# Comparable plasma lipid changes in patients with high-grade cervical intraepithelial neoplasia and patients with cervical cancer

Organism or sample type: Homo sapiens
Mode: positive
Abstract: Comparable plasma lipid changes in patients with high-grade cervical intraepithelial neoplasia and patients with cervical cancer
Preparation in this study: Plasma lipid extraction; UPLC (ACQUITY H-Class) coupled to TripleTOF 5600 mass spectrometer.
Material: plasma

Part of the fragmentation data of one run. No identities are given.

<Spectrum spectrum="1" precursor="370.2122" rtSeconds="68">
<mz_values>59.0621 59.0686 173.1279 173.1446 221.1847 227.0691 285.0440 312.1521 312.1696 370.2083</mz_values>
<intensity_values>41 24 6 6 6 11 6 18 18 100</intensity_values>
</Spectrum>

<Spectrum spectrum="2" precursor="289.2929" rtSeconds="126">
<mz_values>74.1040 272.2680 289.2956</mz_values>
<intensity_values>5 15 100</intensity_values>
</Spectrum>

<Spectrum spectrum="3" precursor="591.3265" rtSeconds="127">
<mz_values>105.1161 568.3295 574.3984 591.3237 591.3305</mz_values>
<intensity_values>8 15 15 84 100</intensity_values>
</Spectrum>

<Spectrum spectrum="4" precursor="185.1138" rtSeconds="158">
<mz_values>84.0810 124.9886 126.0920 126.1094 170.0869 185.1148</mz_values>
<intensity_values>10 10 10 10 10 100</intensity_values>
</Spectrum>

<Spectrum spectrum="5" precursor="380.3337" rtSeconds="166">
<mz_values>102.1249 195.1218 251.0950 363.2979 363.3033 363.3114 363.3195 380.3326</mz_values>
<intensity_values>10 20 10 30 45 100 75 40</intensity_values>
</Spectrum>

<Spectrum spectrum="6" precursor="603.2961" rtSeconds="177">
<mz_values>88.1148 518.3059 518.3220 518.3284 603.2943 603.3011</mz_values>
<intensity_values>4 14 23 14 55 100</intensity_values>
</Spectrum>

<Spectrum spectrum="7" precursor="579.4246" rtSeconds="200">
<mz_values>59.0642 301.1446 570.8995 579.4180 579.4282</mz_values>
<intensity_values>4 9 9 65 100</intensity_values>
</Spectrum>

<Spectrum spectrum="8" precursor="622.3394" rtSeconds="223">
<mz_values>383.3245 560.1911 560.8367 562.0151 562.3367 622.3328 622.3469</mz_values>
<intensity_values>5 5 5 5 5 78 100</intensity_values>
</Spectrum>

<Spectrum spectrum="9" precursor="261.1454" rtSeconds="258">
<mz_values>59.0686 71.0886 104.0658 126.0888 149.0160 155.9578 157.0625 159.0074 159.0306 175.9239 178.9539 179.0050 200.8869 200.9631 200.9731</mz_values>
<intensity_values>32 32 32 32 32 32 32 32 32 32 32 32 32 64 100</intensity_values>
</Spectrum>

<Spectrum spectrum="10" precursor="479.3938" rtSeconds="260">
<mz_values>59.0609 88.1133 88.1159 88.1199 89.1148 372.0071 479.3868 479.3930</mz_values>
<intensity_values>5 63 47 21 26 5 100 63</intensity_values>
</Spectrum>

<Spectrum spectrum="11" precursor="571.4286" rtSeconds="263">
<mz_values>221.1339 527.2104 562.9030 562.9164 563.4127 571.4260 571.4362</mz_values>
<intensity_values>5 5 20 22 10 96 100</intensity_values>
</Spectrum>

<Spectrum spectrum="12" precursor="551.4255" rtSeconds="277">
<mz_values>109.1064 291.2143 551.4238 551.4337</mz_values>
<intensity_values>4 9 100 95</intensity_values>
</Spectrum>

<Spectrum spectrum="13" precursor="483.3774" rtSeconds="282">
<mz_values>59.0585 340.2084 466.3404 474.8457 474.8580 474.8672 474.8734 475.3569 483.3750 483.3813</mz_values>
<intensity_values>3 7 7 10 24 31 17 10 79 100</intensity_values>
</Spectrum>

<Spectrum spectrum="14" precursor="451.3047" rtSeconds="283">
<mz_values>57.0690 59.0640 59.0683 60.0628 321.1947 451.3060</mz_values>
<intensity_values>3 24 12 6 6 100</intensity_values>
</Spectrum>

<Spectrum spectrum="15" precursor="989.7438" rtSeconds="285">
<mz_values>410.6632 807.8820 821.7233 885.6702 899.1003 905.6619 905.7130 926.7670 989.7307 989.7396 989.7485</mz_values>
<intensity_values>5 5 5 5 5 5 10 5 70 100 69</intensity_values>
</Spectrum>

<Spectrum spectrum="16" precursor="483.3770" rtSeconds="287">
<mz_values>221.1422 466.3382 474.8527 474.8619 474.8712 474.8773 475.3578 483.3728 483.3790</mz_values>
<intensity_values>6 6 22 29 29 22 16 67 100</intensity_values>
</Spectrum>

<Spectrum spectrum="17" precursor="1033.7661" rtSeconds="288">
<mz_values>786.6840 861.7339 867.2507 902.1804 909.7630 911.7202 912.8895 939.8994 941.0216 941.1256 941.3120 1033.7589 1033.7726</mz_values>
<intensity_values>6 6 6 6 6 6 6 6 6 6 6 100 86</intensity_values>
</Spectrum>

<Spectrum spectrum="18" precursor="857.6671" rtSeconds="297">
<mz_values>413.2699 735.7903 741.5657 751.6456 751.7812 753.1222 758.3580 760.2423 769.9421 795.4247 795.8632 857.6682</mz_values>
<intensity_values>3 3 3 3 3 3 3 3 3 3 3 100</intensity_values>
</Spectrum>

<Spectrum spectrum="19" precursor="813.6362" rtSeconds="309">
<mz_values>102.0930 773.6176 813.6283 813.6364</mz_values>
<intensity_values>3 7 50 100</intensity_values>
</Spectrum>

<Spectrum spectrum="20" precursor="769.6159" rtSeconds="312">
<mz_values>59.0641 645.8043 769.6166</mz_values>
<intensity_values>4 7 100</intensity_values>
</Spectrum>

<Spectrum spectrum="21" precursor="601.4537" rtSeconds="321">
<mz_values>601.3469 601.4092 601.4335 601.4404 601.4508 601.4612 601.4750 601.4855 601.4924 601.7766 601.9152 601.9326 601.9429</mz_values>
<intensity_values>11 22 50 100 95 89 84 50 33 5 11 11 39</intensity_values>
</Spectrum>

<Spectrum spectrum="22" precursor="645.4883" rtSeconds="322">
<mz_values>178.1192 636.9491 645.4820 645.4892 645.4964</mz_values>
<intensity_values>5 9 99 100 94</intensity_values>
</Spectrum>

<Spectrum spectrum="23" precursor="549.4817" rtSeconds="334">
<mz_values>489.2467 540.8884 549.4755 549.4821 549.4888</mz_values>
<intensity_values>16 25 91 100 100</intensity_values>
</Spectrum>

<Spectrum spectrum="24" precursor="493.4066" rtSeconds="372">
<mz_values>102.1275 476.3812 493.4114</mz_values>
<intensity_values>31 31 100</intensity_values>
</Spectrum>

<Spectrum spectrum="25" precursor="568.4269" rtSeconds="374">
<mz_values>134.1052 568.4281</mz_values>
<intensity_values>8 100</intensity_values>
</Spectrum>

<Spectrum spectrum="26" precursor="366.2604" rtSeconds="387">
<mz_values>59.0610 59.0752 88.1134 366.2582</mz_values>
<intensity_values>3 7 100 78</intensity_values>
</Spectrum>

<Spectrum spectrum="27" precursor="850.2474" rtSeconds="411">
<mz_values>167.0491 833.5129 850.2388 850.2512</mz_values>
<intensity_values>6 13 93 100</intensity_values>
</Spectrum>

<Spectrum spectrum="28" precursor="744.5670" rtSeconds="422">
<mz_values>495.8377 577.2505 744.5605 744.5682 744.5759</mz_values>
<intensity_values>4 4 22 91 100</intensity_values>
</Spectrum>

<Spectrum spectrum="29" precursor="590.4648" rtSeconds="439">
<mz_values>59.0620 441.9342 466.8941 486.8149 528.7300 528.8925 590.4657 590.4725</mz_values>
<intensity_values>6 3 3 3 3 3 71 100</intensity_values>
</Spectrum>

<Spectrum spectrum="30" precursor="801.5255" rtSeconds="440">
<mz_values>59.0642 780.5495 801.5148 801.5228 801.5347</mz_values>
<intensity_values>6 11 65 100 65</intensity_values>
</Spectrum>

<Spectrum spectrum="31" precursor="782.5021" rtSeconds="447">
<mz_values>125.0029 697.5084 697.5308 780.0623 782.4990 782.5069</mz_values>
<intensity_values>5 17 17 11 83 100</intensity_values>
</Spectrum>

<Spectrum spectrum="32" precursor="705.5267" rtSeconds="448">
<mz_values>184.0706 675.5144 675.5364 675.5511 675.5695 705.5190 705.5266</mz_values>
<intensity_values>6 19 25 19 19 93 100</intensity_values>
</Spectrum>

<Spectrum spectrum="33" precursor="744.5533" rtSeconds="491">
<mz_values>86.1023 572.5638 744.5431 744.5508 744.5624</mz_values>
<intensity_values>3 6 45 100 85</intensity_values>
</Spectrum>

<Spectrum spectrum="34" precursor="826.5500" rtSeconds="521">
<mz_values>768.5363 768.5793 826.5387 826.5468 826.5590</mz_values>
<intensity_values>6 6 100 53 46</intensity_values>
</Spectrum>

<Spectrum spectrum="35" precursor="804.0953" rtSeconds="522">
<mz_values>745.4629 745.5439 746.5396 746.5704</mz_values>
<intensity_values>49 49 100 76</intensity_values>
</Spectrum>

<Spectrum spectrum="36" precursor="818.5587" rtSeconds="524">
<mz_values>806.5439 806.5560 806.5640 806.5720 806.5840 807.5474 807.5675 807.5755 807.5875 807.5996 808.5676 818.5497 818.5659</mz_values>
<intensity_values>42 81 100 64 33 22 25 25 28 22 22 75 70</intensity_values>
</Spectrum>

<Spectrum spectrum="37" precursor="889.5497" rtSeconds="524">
<mz_values>184.0686 806.5399 806.6001 889.5374 889.5500</mz_values>
<intensity_values>5 20 20 100 55</intensity_values>
</Spectrum>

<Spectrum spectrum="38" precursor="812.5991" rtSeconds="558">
<mz_values>754.5557 782.5725 783.5728 812.5936 812.6057</mz_values>
<intensity_values>8 5 5 100 91</intensity_values>
</Spectrum>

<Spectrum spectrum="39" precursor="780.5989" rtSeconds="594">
<mz_values>753.6188 775.5785 776.5822 780.5916</mz_values>
<intensity_values>22 19 19 100</intensity_values>
</Spectrum>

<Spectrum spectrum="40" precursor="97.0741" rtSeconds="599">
<mz_values>54.9925 56.0505 56.0548 56.0653 82.0621 97.0760</mz_values>
<intensity_values>3 3 5 3 3 100</intensity_values>
</Spectrum>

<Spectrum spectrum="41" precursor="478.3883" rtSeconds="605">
<mz_values>59.0675 88.1120 88.1147 478.3851</mz_values>
<intensity_values>4 48 36 100</intensity_values>
</Spectrum>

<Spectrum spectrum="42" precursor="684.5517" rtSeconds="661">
<mz_values>341.0205 667.5247 667.5685 684.5479 684.5590</mz_values>
<intensity_values>10 10 10 100 50</intensity_values>
</Spectrum>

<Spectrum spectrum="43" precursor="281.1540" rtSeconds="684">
<mz_values>149.0232 149.0267 150.0253 150.0305 151.0272 151.0324 207.0882 207.0943</mz_values>
<intensity_values>62 47 85 55 100 77 55 47</intensity_values>
</Spectrum>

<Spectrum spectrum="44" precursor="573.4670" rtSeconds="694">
<mz_values>59.0622 59.0698 295.2279 300.2500 444.7148 445.0307 453.1929 457.2897 573.4669 573.4736</mz_values>
<intensity_values>27 9 4 4 4 4 4 4 100 82</intensity_values>
</Spectrum>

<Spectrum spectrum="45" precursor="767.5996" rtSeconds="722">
<mz_values>59.0666 720.5749 721.9750 723.4488 767.5924 767.6002</mz_values>
<intensity_values>4 12 4 4 100 56</intensity_values>
</Spectrum>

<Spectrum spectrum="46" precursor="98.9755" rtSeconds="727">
<mz_values>54.9851 54.9925 54.9977 55.0092 80.9752 96.9966 98.9728 98.9770</mz_values>
<intensity_values>6 12 6 2 8 2 48 100</intensity_values>
</Spectrum>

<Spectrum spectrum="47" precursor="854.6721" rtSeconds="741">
<mz_values>796.5818 796.5977 796.6177 796.6256 796.6336 854.6678 854.6760 854.6843</mz_values>
<intensity_values>9 43 55 46 34 100 40 53</intensity_values>
</Spectrum>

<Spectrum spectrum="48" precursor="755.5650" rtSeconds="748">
<mz_values>173.1315 243.7785 587.9691 606.0374 612.5557 614.5470 634.0795 651.0267 681.5688 704.0338 755.5576 755.5692</mz_values>
<intensity_values>6 6 6 6 6 19 6 6 6 6 100 87</intensity_values>
</Spectrum>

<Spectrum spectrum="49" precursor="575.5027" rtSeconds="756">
<mz_values>59.0610 517.0631 517.3041 575.5028</mz_values>
<intensity_values>5 5 5 100</intensity_values>
</Spectrum>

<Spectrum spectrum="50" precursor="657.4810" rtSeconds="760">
<mz_values>134.0906 598.1019 598.1572 601.5068 613.8116 657.4847</mz_values>
<intensity_values>4 4 4 4 4 100</intensity_values>
</Spectrum>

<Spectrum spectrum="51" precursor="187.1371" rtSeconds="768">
<mz_values>88.0180 88.0260 104.9904 145.0961 169.0787 169.9635 169.9672</mz_values>
<intensity_values>49 49 49 100 49 76 100</intensity_values>
</Spectrum>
